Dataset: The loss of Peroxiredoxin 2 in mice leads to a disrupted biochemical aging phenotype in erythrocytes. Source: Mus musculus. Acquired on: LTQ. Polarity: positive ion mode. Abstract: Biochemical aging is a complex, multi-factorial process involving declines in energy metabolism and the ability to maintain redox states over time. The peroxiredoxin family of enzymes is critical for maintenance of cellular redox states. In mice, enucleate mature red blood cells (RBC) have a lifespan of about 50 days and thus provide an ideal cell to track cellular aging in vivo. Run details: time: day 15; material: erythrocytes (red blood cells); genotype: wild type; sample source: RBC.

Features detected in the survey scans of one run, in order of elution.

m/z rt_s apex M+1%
230.2 340 1.6e4 -
610.3 340 1.6e4 -
189.1 340 1.5e4 -
911.1 340 1.5e4 -
684.2 340 1.5e4 -
652.4 340 1.4e4 -
233.2 340 1.3e4 -
161.0 341 6.2e4 -
770.5 341 5.4e4 -
889.6 341 5.2e4 -
442.3 341 4.6e4 -
282.3 341 4.5e4 -
846.5 341 4.5e4 73
902.5 341 3.8e4 -
717.1 341 3.8e4 -
851.6 341 3.6e4 -
864.6 341 3.3e4 -
911.7 341 3.3e4 -
715.8 341 3.1e4 -
408.8 341 3.0e4 -
827.5 341 3.0e4 -
283.3 341 2.7e4 -
868.6 341 2.6e4 -
483.4 341 2.4e4 -
164.1 341 2.4e4 -
501.3 341 2.3e4 -
416.3 341 2.2e4 -
842.0 341 2.2e4 -
918.8 341 2.0e4 -
208.4 341 1.7e4 -
742.4 341 1.7e4 -
907.5 341 1.5e4 -
922.6 341 1.4e4 -
221.2 341 1.3e4 -
535.7 341 1.3e4 -
549.3 341 1.2e4 -
191.2 341 1.2e4 -
824.5 341 5.7e4 -
698.4 341 5.3e4 63
860.5 341 4.8e4 62
768.4 341 4.8e4 -
771.5 341 4.7e4 -
769.6 341 4.0e4 -
731.8 341 4.0e4 -
337.2 341 3.3e4 -
774.5 341 3.2e4 -
881.7 341 3.0e4 -
492.3 341 2.9e4 -
304.2 341 2.7e4 -
423.3 341 2.7e4 -
381.4 341 2.5e4 -
378.4 341 2.5e4 -
295.3 341 2.2e4 -
347.3 341 2.2e4 -
748.0 341 2.0e4 -
629.4 341 1.8e4 -
888.1 341 1.7e4 -
603.8 341 1.6e4 -
515.3 341 1.0e4 -
743.7 342 6.6e4 51
721.6 342 6.5e4 -
836.6 342 6.0e4 -
766.4 342 5.8e4 -
728.5 342 5.7e4 -
876.5 342 5.1e4 65
775.5 342 3.7e4 -
767.1 342 3.6e4 -
427.3 342 3.4e4 -
348.3 342 3.1e4 -
223.1 342 2.7e4 -
431.4 342 2.7e4 -
592.2 342 2.5e4 -
339.3 342 2.4e4 -
321.3 342 2.3e4 -
422.2 342 2.2e4 -
319.3 342 2.1e4 -
645.5 342 1.9e4 -
364.2 342 1.9e4 -
649.5 342 1.8e4 -
588.7 342 1.3e4 -
561.4 342 9.9e3 -
772.6 342 5.5e4 -
434.6 342 3.6e4 -
862.4 342 3.6e4 -
487.4 342 3.3e4 43
685.5 342 3.0e4 -
745.7 342 2.9e4 -
887.6 342 2.4e4 -
928.7 342 2.3e4 -
508.2 342 2.2e4 -
886.6 342 2.2e4 -
542.3 342 2.2e4 -
675.5 342 2.1e4 -
375.2 342 1.9e4 -
608.4 342 1.8e4 -
289.3 342 1.7e4 -
293.2 342 1.7e4 -
509.3 342 1.4e4 -
662.3 342 6.7e4 -
453.2 342 6.3e4 -
